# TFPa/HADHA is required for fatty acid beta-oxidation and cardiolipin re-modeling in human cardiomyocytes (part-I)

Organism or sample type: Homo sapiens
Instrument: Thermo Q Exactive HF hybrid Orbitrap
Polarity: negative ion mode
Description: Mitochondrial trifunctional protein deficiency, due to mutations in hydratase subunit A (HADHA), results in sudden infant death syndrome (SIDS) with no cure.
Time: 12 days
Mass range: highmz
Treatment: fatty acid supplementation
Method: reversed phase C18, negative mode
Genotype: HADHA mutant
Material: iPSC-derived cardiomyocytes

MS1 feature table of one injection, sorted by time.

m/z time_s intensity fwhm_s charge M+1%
1613.0862 281 5.1e4 2 - -
1585.1015 281 5.1e4 3 1 84
1776.1348 281 3.8e4 2 1 96
1362.0814 281 3.8e4 1 1 105
1699.0889 281 3.7e4 2 1 90
1555.1412 281 3.3e4 3 - -
1633.0936 281 3.2e4 2 1 71
1723.0963 281 3.1e4 2 1 122
1612.0807 281 2.9e4 3 - -
1423.0667 281 2.5e4 2 1 95
1696.1477 281 2.3e4 2 - -
1643.1099 281 1.5e5 3 1 90
1600.0771 281 1.1e5 2 1 97
1624.0744 281 1.0e5 2 - -
1725.1135 281 9.8e4 2 1 88
1649.0755 281 8.9e4 2 - -
1676.0966 281 6.4e4 2 1 66
1693.1323 281 3.4e4 2 1 113
1911.3385 281 2.6e4 2 1 71
1580.1070 281 2.5e4 3 1 74
1574.0544 281 4.9e4 2 1 95
1642.1042 281 1.1e5 2 - -
1453.0999 281 9.8e4 2 1 93
1648.0698 281 9.6e4 2 - -
1576.0796 281 9.5e4 2 1 93
1645.1215 281 9.1e4 3 - -
1625.0798 281 9.0e4 3 - -
1602.0930 281 8.2e4 2 - -
1640.0915 281 6.8e4 5 - -
1603.1177 281 6.8e4 6 - -
1608.0923 281 6.1e4 2 1 90
1494.0627 281 6.1e4 2 - -
1614.0743 281 6.0e4 2 1 108
1673.0679 281 5.4e4 1 1 157
1584.0893 281 5.1e4 2 - -
1606.1101 281 3.8e4 3 1 78
1582.0990 281 3.7e4 2 - -
1685.1209 281 3.4e4 2 1 81
1599.0701 281 3.2e4 2 - -
1964.3154 281 3.0e4 2 - -
1728.1282 281 2.9e4 3 1 49
1535.0567 281 2.7e4 3 - -
1678.1130 281 2.7e4 2 - -
1647.1390 281 2.7e4 3 - -
1638.1032 281 2.3e4 2 1 137
1506.0770 282 1.3e5 4 1 97
1270.7587 282 1.2e5 2 1 103
1556.0945 282 8.9e4 3 1 96
1532.0947 282 7.2e4 6 1 88
1500.0670 282 5.3e4 2 1 103
1254.7673 282 5.1e4 1 1 71
1496.0564 282 4.1e4 3 - -
1524.0785 282 3.9e4 1 - -
1559.0967 282 3.5e4 6 - -
1481.0644 282 3.4e4 1 1 91
1444.0411 282 3.1e4 2 1 84
1498.0549 282 3.1e4 2 - -
1330.6259 282 3.6e4 2 1 75
1366.0459 282 2.5e4 2 - -
1243.7427 283 1.1e5 3 1 83
1426.0287 283 8.6e4 4 - -
1446.0331 283 6.6e4 3 1 88
1485.0103 283 6.0e4 2 1 66
1227.7455 283 5.0e4 5 1 70
1511.0243 283 4.2e4 2 - -
1535.0246 283 3.2e4 1 - -
1403.0167 283 2.3e4 1 1 82
1461.0081 283 9.2e4 2 1 76
1742.7039 283 2.3e4 1 2 110
1332.9164 283 2.2e4 1 - -
1552.1028 284 1.9e5 4 1 84
1913.2947 284 1.5e5 3 1 105
1526.6101 284 1.3e5 3 2 152
1427.0313 284 8.8e4 3 1 116
1338.9243 284 6.9e4 2 2 121
1939.3123 284 6.6e4 3 1 143
1894.8678 284 5.3e4 4 1 87
1703.7169 284 5.3e4 2 1 62
1350.9508 284 5.1e4 2 - -
1814.8622 284 5.0e4 2 2 253
1352.4327 284 4.9e4 2 1 54
1918.8705 284 4.9e4 4 - -
1814.3637 284 4.8e4 2 - -
1691.6937 284 4.4e4 1 2 113
1615.0649 284 4.4e4 2 - -
1726.6841 284 4.2e4 2 2 142
1704.2156 284 3.7e4 2 1 119
1332.4164 284 3.5e4 2 - -
1820.8461 284 3.4e4 2 1 117
1835.8575 284 3.3e4 2 - -
1351.4518 284 3.1e4 1 - -
1849.3507 284 2.7e4 2 1 105
1716.7181 284 2.4e4 2 2 111
1514.6000 284 1.8e5 2 1 60
1526.1043 284 1.7e5 3 1 117
1516.0588 284 1.5e5 2 1 60
1479.1085 284 1.5e5 3 - -
1538.0442 284 1.4e5 3 1 63
1590.0720 284 1.3e5 7 1 107
1469.5834 284 1.2e5 2 1 60
